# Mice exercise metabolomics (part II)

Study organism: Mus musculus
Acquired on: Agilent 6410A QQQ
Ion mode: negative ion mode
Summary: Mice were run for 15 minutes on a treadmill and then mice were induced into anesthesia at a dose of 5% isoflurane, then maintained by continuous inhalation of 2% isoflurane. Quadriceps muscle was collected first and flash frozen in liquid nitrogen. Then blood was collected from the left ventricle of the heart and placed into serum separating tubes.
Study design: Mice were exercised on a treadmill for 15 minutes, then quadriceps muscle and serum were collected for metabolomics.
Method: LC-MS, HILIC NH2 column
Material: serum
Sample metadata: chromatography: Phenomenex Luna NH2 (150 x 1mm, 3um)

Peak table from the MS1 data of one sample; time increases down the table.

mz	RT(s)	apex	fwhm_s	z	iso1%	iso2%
297.247	249	1.4e3	19	-	-	-
293.180	249	8.5e2	20	-	-	-
744.951	249	6.9e2	35	-	-	-
208.074	250	1.6e3	8	-	-	-
244.985	250	6.8e2	12	-	-	-
345.090	251	1.4e3	83	-	-	-
286.104	251	8.0e2	31	-	-	-
444.975	254	1.1e3	35	-	-	-
344.981	254	7.8e2	27	-	-	-
230.987	255	1.7e3	114	-	-	-
271.157	256	1.1e3	25	-	-	-
325.028	256	1.0e3	6	-	-	-
365.032	257	1.0e3	32	-	-	-
313.909	257	8.2e2	35	-	-	-
314.906	258	1.1e3	50	-	-	-
280.987	258	1.0e3	21	-	-	-
331.920	259	7.8e2	52	-	-	-
146.028	259	7.0e2	9	-	-	-
195.033	259	7.0e2	6	-	-	-
130.993	260	1.7e3	34	-	-	-
228.206	261	1.8e3	19	-	-	-
394.975	261	9.4e2	41	-	-	-
144.067	261	6.8e2	55	-	-	-
330.973	262	1.1e3	19	-	-	-
288.067	262	7.9e2	52	-	-	-
271.086	265	1.2e3	83	-	-	-
269.242	265	8.4e2	13	-	-	-
494.974	265	7.0e2	13	-	-	-
162.840	266	9.6e2	18	-	-	-
435.079	266	9.3e2	13	-	-	-
211.065	266	9.2e2	44	-	-	-
92.929	267	8.3e2	27	-	-	-
241.217	268	1.2e3	28	-	-	-
225.080	268	8.1e2	18	-	-	-
213.186	268	7.1e2	15	-	-	-
744.954	269	8.1e2	53	-	-	-
327.014	269	7.3e2	7	-	-	-
233.000	269	7.0e2	9	-	-	-
194.907	270	1.7e3	66	-	-	-
234.004	270	9.5e2	27	-	-	-
435.084	270	7.7e2	34	-	-	-
302.219	270	7.4e2	19	-	-	-
130.994	271	1.1e3	9	-	-	-
276.933	271	7.1e2	33	-	-	-
244.987	272	7.4e2	11	-	-	-
195.812	274	2.2e3	126	-	-	-
230.986	274	1.7e3	16	-	-	-
130.992	275	1.5e3	36	-	-	-
136.937	275	8.5e2	21	-	-	-
388.820	275	6.7e2	42	-	-	-
171.139	276	2.3e3	126	-	-	-
180.994	276	1.3e3	10	-	-	-
177.044	276	1.0e3	8	-	-	-
316.063	276	9.6e2	61	-	-	-
544.962	276	7.2e2	18	-	-	-
271.159	277	1.0e3	23	-	-	-
311.910	277	7.6e2	27	-	-	-
336.899	278	1.3e3	35	-	-	-
544.967	278	8.5e2	58	-	-	-
389.027	279	6.7e2	10	-	-	-
198.955	279	6.6e2	43	-	-	-
209.933	280	1.4e3	7	-	-	-
330.082	280	1.0e3	51	-	-	-
259.920	280	9.3e2	20	-	-	-
162.839	281	9.9e2	29	-	-	-
265.149	281	8.5e2	57	-	-	-
269.249	281	6.9e2	11	-	-	-
250.041	282	9.1e2	56	-	-	-
327.017	283	6.7e2	13	-	-	-
135.970	284	6.8e2	34	-	-	-
194.907	285	1.5e3	21	-	-	-
257.926	285	9.1e2	18	-	-	-
326.028	285	7.5e2	24	-	-	-
271.155	286	1.0e3	8	-	-	-
171.139	287	1.8e3	17	-	-	-
314.904	287	1.1e3	17	-	-	-
297.187	287	8.3e2	22	-	-	-
276.054	287	7.5e2	13	-	-	-
185.155	287	6.8e2	13	-	-	-
365.030	289	1.0e3	23	-	-	-
347.091	289	8.2e2	13	-	-	-
286.103	289	8.0e2	27	-	-	-
334.148	289	7.4e2	16	-	-	-
136.936	289	7.4e2	14	-	-	-
199.807	290	1.3e3	15	-	-	-
271.084	290	9.1e2	11	-	-	-
262.059	290	7.1e2	6	-	-	-
276.937	291	7.4e2	17	-	-	-
288.910	292	1.5e3	108	-	-	-
444.981	292	9.8e2	34	-	-	-
230.988	293	1.4e3	21	-	-	-
234.004	293	8.2e2	16	-	-	-
339.034	294	1.4e3	65	-	-	-
380.975	294	8.9e2	31	-	-	-
285.183	294	7.5e2	12	-	-	-
194.984	294	7.4e2	8	-	-	-
288.908	296	1.5e3	4	-	-	-
209.934	296	1.3e3	82	-	-	-
968.001	296	1.2e3	33	-	-	-
880.024	296	8.4e2	31	-	-	-
141.018	297	2.3e3	149	-	-	-
1031.979	297	2.1e3	4	-	-	-
394.973	297	8.0e2	12	-	-	-
213.187	297	7.1e2	5	-	-	-
299.211	300	1.7e3	8	-	-	-
208.080	301	1.8e3	10	-	-	-
233.931	301	9.5e2	11	-	-	-
314.915	301	9.5e2	10	-	-	-
193.064	302	2.3e3	10	-	-	-
230.995	302	1.3e3	9	-	-	-
276.060	302	9.7e2	5	-	-	-
177.050	302	9.1e2	9	-	-	-
345.096	303	1.4e3	5	-	-	-
329.100	303	1.1e3	11	-	-	-
121.036	303	9.7e2	11	-	-	-
265.155	303	7.6e2	13	-	-	-
312.914	304	2.0e3	10	1	35	-
325.027	304	1.5e3	10	-	-	-
141.022	304	1.4e3	9	-	-	-
271.092	304	1.1e3	7	-	-	-
332.924	304	1.0e3	11	-	-	-
280.989	304	1.0e3	9	-	-	-
380.979	304	8.9e2	20	-	-	-
494.977	304	8.7e2	8	-	-	-
129.099	304	8.4e2	9	-	-	-
199.811	304	7.7e2	9	-	-	-
194.062	304	7.3e2	8	-	-	-
313.911	304	7.1e2	19	-	-	-
299.205	305	9.2e2	9	-	-	-
171.146	306	2.0e3	7	-	-	-
194.913	306	1.6e3	7	-	-	-
365.037	306	1.0e3	11	-	-	-
330.087	306	8.8e2	4	-	-	-
594.972	306	8.5e2	10	-	-	-
339.043	307	1.3e3	13	-	-	-
227.211	307	1.2e3	10	-	-	-
331.106	307	8.0e2	9	-	-	-
262.072	307	7.3e2	7	-	-	-
248.050	308	2.2e3	9	-	-	-
293.177	308	6.9e2	35	-	-	-
197.816	309	1.5e3	9	-	-	-
209.942	309	9.8e2	9	-	-	-
347.098	309	7.4e2	11	-	-	-
744.959	310	7.8e2	41	-	-	-
330.977	312	1.6e3	44	-	-	-
185.156	312	7.6e2	7	-	-	-
1040.038	313	1.2e3	220	-	-	-
313.182	313	1.1e3	15	-	-	-
265.148	313	9.3e2	39	-	-	-
544.966	313	8.8e2	75	-	-	-
329.095	313	7.9e2	8	-	-	-
177.044	314	1.2e3	35	-	-	-
250.042	314	9.3e2	21	-	-	-
241.219	314	9.3e2	29	-	-	-
274.053	315	1.9e3	27	-	-	-
284.269	315	1.0e3	24	-	-	-
332.915	315	9.9e2	17	-	-	-
345.090	316	1.4e3	128	-	-	-
365.031	316	1.0e3	14	-	-	-
129.091	316	9.2e2	15	-	-	-
162.840	317	1.0e3	34	-	-	-
341.032	317	8.1e2	21	-	-	-
347.088	317	7.5e2	7	-	-	-
331.102	317	7.1e2	5	-	-	-
325.021	318	1.7e3	34	-	-	-
199.172	318	1.1e3	9	-	-	-
330.078	318	9.0e2	11	-	-	-
138.020	318	8.8e2	8	-	-	-
388.820	318	7.3e2	8	-	-	-
334.147	320	6.7e2	14	-	-	-
444.974	321	9.8e2	9	-	-	-
286.102	321	8.0e2	14	-	-	-
315.254	321	6.7e2	11	-	-	-
312.909	322	2.3e3	110	-	-	-
263.055	322	1.8e3	12	-	-	-
233.925	322	1.0e3	19	-	-	-
316.065	323	8.8e2	38	-	-	-
130.993	324	1.6e3	29	-	-	-
280.983	324	1.5e3	49	-	-	-
235.181	324	1.1e3	14	-	-	-
180.996	325	1.6e3	10	-	-	-
160.843	325	1.1e3	27	-	-	-
313.910	325	6.8e2	15	-	-	-
256.236	326	1.7e3	42	-	-	-
135.971	326	1.0e3	18	-	-	-
234.924	326	9.5e2	65	-	-	-
198.955	326	7.6e2	41	-	-	-
234.007	327	8.2e2	12	-	-	-
225.082	328	8.9e2	43	-	-	-
435.083	328	7.3e2	33	-	-	-
341.038	328	6.9e2	16	-	-	-
263.056	329	1.6e3	4	-	-	-
271.162	329	1.4e3	21	-	-	-
235.182	329	1.2e3	60	-	-	-
136.895	329	6.8e2	5	-	-	-
430.975	330	8.3e2	48	-	-	-
276.051	331	8.2e2	20	-	-	-
356.996	332	8.3e2	74	-	-	-
263.053	334	1.9e3	14	-	-	-
262.064	334	9.0e2	52	-	-	-
211.064	334	7.2e2	5	-	-	-
288.910	335	1.8e3	47	-	-	-
195.037	335	6.8e2	11	-	-	-
121.031	336	1.2e3	84	-	-	-
271.159	336	1.1e3	6	-	-	-
209.935	337	1.2e3	41	-	-	-
135.971	337	8.9e2	12	-	-	-
144.068	338	6.7e2	38	-	-	-
276.057	339	8.5e2	14	-	-	-
331.100	339	8.4e2	64	-	-	-
394.977	339	7.1e2	39	-	-	-
330.083	340	1.0e3	74	-	-	-
257.926	340	9.8e2	40	-	-	-
365.034	341	9.2e2	29	-	-	-
211.065	341	8.0e2	25	-	-	-
316.068	341	8.0e2	7	-	-	-
276.937	343	7.0e2	17	-	-	-
386.821	343	6.9e2	45	-	-	-
227.203	344	1.4e3	126	-	-	-
271.086	344	1.2e3	47	-	-	-
388.819	344	7.0e2	25	-	-	-
968.002	345	9.9e2	147	-	-	-
233.926	345	9.8e2	48	-	-	-
326.030	345	8.2e2	31	-	-	-
806.988	347	1.0e3	69	-	-	-
271.158	347	9.9e2	52	-	-	-
194.988	348	8.5e2	35	-	-	-
316.063	349	9.8e2	12	-	-	-
230.987	350	1.9e3	66	-	-	-
329.094	350	1.1e3	47	-	-	-
311.912	350	7.7e2	50	-	-	-
417.074	351	1.6e3	234	-	-	-
330.977	352	1.2e3	13	-	-	-
130.994	353	1.6e3	127	-	-	-
336.899	353	1.3e3	53	-	-	-
380.975	353	9.4e2	57	-	-	-
244.985	354	7.2e2	25	-	-	-
394.972	355	7.4e2	10	-	-	-
234.003	355	7.3e2	11	-	-	-
314.907	356	1.1e3	97	-	-	-
160.842	356	9.4e2	44	-	-	-
705.993	357	7.8e2	54	-	-	-
325.023	358	1.1e3	14	-	-	-
288.069	359	9.0e2	56	-	-	-
185.156	360	8.3e2	14	-	-	-
276.052	361	9.1e2	6	-	-	-
277.050	363	7.3e2	6	-	-	-
256.238	364	1.4e3	21	-	-	-
263.055	365	2.1e3	36	-	-	-
334.150	366	8.4e2	57	-	-	-
211.068	366	7.1e2	8	-	-	-
276.937	366	6.9e2	10	-	-	-
288.911	367	1.7e3	91	-	-	-
388.818	367	7.4e2	18	-	-	-
365.033	369	8.9e2	17	-	-	-
250.042	370	9.2e2	35	-	-	-
262.061	370	8.0e2	25	-	-	-
209.069	371	1.1e3	66	-	-	-
276.932	372	7.2e2	20	-	-	-
162.841	373	1.0e3	68	-	-	-
331.920	373	7.5e2	42	-	-	-
173.958	373	6.8e2	24	-	-	-
259.926	374	7.1e2	19	-	-	-
209.935	375	1.1e3	25	-	-	-
177.041	375	1.1e3	46	-	-	-
313.910	375	7.8e2	46	-	-	-
225.080	376	7.8e2	51	-	-	-
146.027	376	7.8e2	55	-	-	-
209.065	377	1.0e3	14	-	-	-
211.065	377	7.8e2	53	-	-	-
185.155	377	7.4e2	20	-	-	-
284.270	378	7.7e2	31	-	-	-
314.903	379	1.2e3	9	-	-	-
174.955	379	7.0e2	6	-	-	-
330.977	380	1.1e3	7	-	-	-
234.005	381	8.8e2	16	-	-	-
430.975	381	7.2e2	76	-	-	-
958.973	384	2.1e3	187	-	-	-
332.917	384	1.1e3	97	-	-	-
136.937	384	9.8e2	105	-	-	-
880.023	384	8.4e2	50	-	-	-
286.104	384	7.8e2	43	-	-	-
336.899	385	1.2e3	33	-	-	-
594.963	385	8.9e2	57	-	-	-
234.926	385	8.0e2	16	-	-	-
1031.979	385	6.8e2	74	-	-	-
136.893	387	1.1e3	79	-	-	-
806.990	387	8.4e2	17	-	-	-
327.020	387	7.1e2	28	-	-	-
325.021	388	1.4e3	35	-	-	-
276.050	388	1.0e3	6	-	-	-
365.031	388	1.0e3	38	-	-	-
257.926	389	1.2e3	50	-	-	-
388.132	389	7.6e2	29	-	-	-
233.001	389	6.8e2	8	-	-	-
209.937	391	8.4e2	6	-	-	-
262.058	391	7.6e2	9	-	-	-
160.844	392	9.6e2	45	-	-	-
144.067	392	7.3e2	37	-	-	-
271.086	393	1.1e3	47	-	-	-
230.987	395	1.4e3	38	-	-	-
326.030	395	9.1e2	38	-	-	-
330.082	395	9.1e2	34	-	-	-
311.913	395	6.9e2	12	-	-	-
423.094	395	6.8e2	17	-	-	-
225.083	396	7.0e2	14	-	-	-
356.994	396	6.7e2	14	-	-	-
347.091	397	7.7e2	72	-	-	-
365.036	398	8.8e2	11	-	-	-
250.040	398	7.8e2	22	-	-	-
331.919	398	7.4e2	43	-	-	-
256.240	400	1.2e3	8	-	-	-
250.985	400	7.8e2	22	-	-	-
235.182	403	1.2e3	40	-	-	-
233.926	403	1.0e3	23	-	-	-
92.929	403	8.6e2	16	-	-	-
330.976	404	1.3e3	62	-	-	-
250.044	404	1.1e3	7	-	-	-
177.042	405	1.2e3	26	-	-	-
311.911	405	6.7e2	81	-	-	-
209.069	406	1.1e3	39	-	-	-
271.158	406	9.7e2	10	-	-	-
233.924	406	7.2e2	5	-	-	-
316.064	407	8.4e2	60	-	-	-
174.957	407	7.3e2	53	-	-	-
59.016	408	1.6e3	131	-	-	-
209.937	408	1.0e3	9	-	-	-
250.041	408	8.8e2	8	-	-	-
356.994	408	7.5e2	6	-	-	-
194.988	408	6.8e2	11	-	-	-
234.925	409	7.8e2	11	-	-	-
329.099	410	8.8e2	8	-	-	-
234.921	410	7.8e2	7	-	-	-
276.052	410	6.9e2	11	-	-	-
288.066	410	6.9e2	25	-	-	-
263.056	413	1.9e3	36	-	-	-
435.085	413	8.5e2	72	-	-	-
233.927	414	9.6e2	12	-	-	-
259.923	414	7.1e2	18	-	-	-
138.019	414	7.0e2	35	-	-	-
327.019	415	7.8e2	12	-	-	-
250.045	416	8.4e2	5	-	-	-
209.934	417	1.1e3	23	-	-	-
394.977	417	8.5e2	96	-	-	-
287.913	417	7.8e2	54	-	-	-
331.102	417	7.5e2	8	-	-	-
271.085	418	1.3e3	19	-	-	-
241.218	419	1.0e3	85	-	-	-
284.268	419	9.7e2	47	-	-	-
380.976	419	8.5e2	80	-	-	-
694.957	420	1.1e3	249	-	-	-
329.095	420	1.0e3	10	-	-	-
135.973	420	1.0e3	23	-	-	-
234.005	422	8.6e2	39	-	-	-
444.973	423	7.6e2	10	-	-	-
92.930	424	9.5e2	26	-	-	-
185.156	425	7.2e2	10	-	-	-
280.985	426	1.1e3	39	-	-	-
444.980	426	8.2e2	43	-	-	-
61.990	426	7.8e2	11	-	-	-
116.967	427	7.3e2	22	-	-	-
250.043	427	7.0e2	14	-	-	-
262.064	428	7.8e2	36	-	-	-
330.086	428	7.5e2	7	-	-	-
336.902	429	1.0e3	10	-	-	-
208.073	430	2.2e3	142	-	-	-
339.039	430	1.0e3	12	-	-	-
326.031	430	9.3e2	10	-	-	-
271.162	430	9.3e2	8	-	-	-
225.081	430	7.4e2	22	-	-	-
194.907	431	1.8e3	209	-	-	-
594.965	431	8.7e2	18	-	-	-
256.237	432	1.6e3	173	-	-	-
180.991	432	1.5e3	131	-	-	-
198.954	432	7.5e2	16	-	-	-
313.910	434	7.0e2	31	-	-	-
352.857	437	6.7e2	45	-	-	-
332.917	438	1.1e3	36	-	-	-
164.836	439	7.2e2	6	-	-	-
388.821	439	6.8e2	15	-	-	-
235.183	440	1.3e3	41	-	-	-
344.983	441	7.3e2	31	-	-	-
234.925	442	7.3e2	20	-	-	-
276.052	442	7.2e2	12	-	-	-
230.987	444	1.6e3	119	-	-	-
314.908	444	9.3e2	38	-	-	-
345.090	445	1.2e3	13	-	-	-
329.096	445	9.8e2	33	-	-	-
594.962	445	8.8e2	16	-	-	-
177.043	446	1.1e3	31	-	-	-
284.268	450	8.9e2	61	-	-	-
316.064	451	8.8e2	33	-	-	-
280.153	451	7.8e2	11	-	-	-
185.155	451	7.6e2	48	-	-	-
326.025	451	6.8e2	9	-	-	-
211.066	452	8.3e2	35	-	-	-
325.022	453	1.4e3	56	-	-	-
330.973	453	1.3e3	22	-	-	-
365.031	453	8.6e2	41	-	-	-
234.008	453	7.5e2	8	-	-	-
